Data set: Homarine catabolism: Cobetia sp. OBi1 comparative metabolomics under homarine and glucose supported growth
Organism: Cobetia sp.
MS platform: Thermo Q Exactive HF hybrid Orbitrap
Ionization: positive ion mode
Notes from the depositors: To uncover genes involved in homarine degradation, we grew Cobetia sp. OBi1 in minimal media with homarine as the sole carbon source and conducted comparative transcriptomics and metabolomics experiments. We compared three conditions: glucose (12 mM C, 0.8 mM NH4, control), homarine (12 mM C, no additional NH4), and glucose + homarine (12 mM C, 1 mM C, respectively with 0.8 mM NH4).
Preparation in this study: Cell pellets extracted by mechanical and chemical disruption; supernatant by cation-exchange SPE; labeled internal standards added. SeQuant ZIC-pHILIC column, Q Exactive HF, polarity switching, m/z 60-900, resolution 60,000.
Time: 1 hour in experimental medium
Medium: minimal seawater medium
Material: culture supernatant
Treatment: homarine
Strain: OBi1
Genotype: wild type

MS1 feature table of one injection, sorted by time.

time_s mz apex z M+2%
469 60.058 1.0e5 - -
469 129.066 5.4e4 - -
469 84.081 2.7e4 - -
469 152.071 2.6e4 - -
469 246.243 2.5e4 - -
469 138.140 2.2e4 - -
469 340.349 2.1e4 - -
469 229.073 2.0e4 - -
470 478.209 7.7e4 - -
470 226.181 4.7e4 - -
470 737.285 3.7e4 - -
470 257.153 3.1e4 - -
470 144.102 3.1e4 - -
470 382.176 2.9e4 - -
470 160.097 2.6e4 - -
470 139.087 2.5e4 - -
470 188.128 2.5e4 - -
470 273.127 2.5e4 - -
470 343.155 2.4e4 - -
470 198.124 2.3e4 - -
470 131.082 2.3e4 - -
470 151.098 2.1e4 - -
470 94.546 1.9e4 - -
471 141.114 4.1e4 - -
471 128.082 3.1e4 - -
471 357.099 2.5e4 - -
471 144.066 2.2e4 - -
471 398.041 2.1e4 - -
472 208.170 2.6e4 - -
472 138.092 2.6e4 - -
472 145.986 2.6e4 - -
472 358.130 2.5e4 - -
472 101.080 2.3e4 - -
473 343.173 5.7e4 - -
473 122.097 4.4e4 - -
473 114.111 4.0e4 - -
473 186.186 3.2e4 - -
473 184.072 3.1e4 - -
473 151.050 3.0e4 - -
473 211.108 3.0e4 - -
473 494.158 2.0e4 - -
473 302.115 1.7e5 1 -
473 300.159 1.4e5 - -
473 178.108 6.4e4 - -
473 223.977 5.0e4 - -
473 227.384 2.9e4 - -
473 318.080 2.5e4 - -
473 316.285 2.5e4 - -
473 140.107 2.5e4 - -
473 371.093 2.3e4 - -
473 148.040 2.3e4 - -
473 128.107 2.2e4 - -
473 119.090 2.0e4 - -
474 169.061 4.6e4 - -
474 340.268 3.5e4 - -
474 156.102 2.1e4 - -
474 289.176 1.9e4 - -
475 278.066 9.1e4 - -
475 129.077 2.8e4 - -
475 128.954 2.7e4 - -
475 63.064 2.2e4 - -
476 105.045 6.4e4 - -
476 138.103 3.1e4 - -
476 123.081 2.8e4 - -
476 136.076 2.3e4 - -
476 193.134 2.3e4 - -
477 120.066 5.0e4 - -
477 187.087 3.0e4 - -
478 95.062 8.7e4 - -
478 124.043 3.3e4 - -
478 371.327 3.1e4 - -
478 174.113 2.3e4 - -
478 113.060 1.9e4 - -
479 162.113 1.6e5 - -
479 88.113 1.3e5 - -
479 134.082 1.1e5 - -
479 298.163 7.6e4 - -
479 62.983 3.1e4 - -
479 217.108 3.0e4 - -
479 272.143 3.0e4 - -
479 126.092 2.4e4 - -
479 294.207 2.2e4 - -
480 183.092 7.6e4 - -
480 500.191 6.9e4 - -
480 199.123 3.7e4 - -
480 216.067 2.9e4 - -
480 153.077 2.1e4 - -
480 71.050 2.0e4 - -
480 166.047 1.9e4 - -
481 106.087 2.0e5 - -
481 159.077 6.9e4 - -
481 139.053 4.0e4 - -
481 151.087 3.3e4 - -
481 327.206 3.1e4 - -
481 164.137 2.9e4 - -
481 151.097 2.5e4 - -
481 212.212 2.3e4 - -
481 242.114 2.1e4 - -
481 122.007 2.0e4 - -
482 422.064 4.9e4 - -
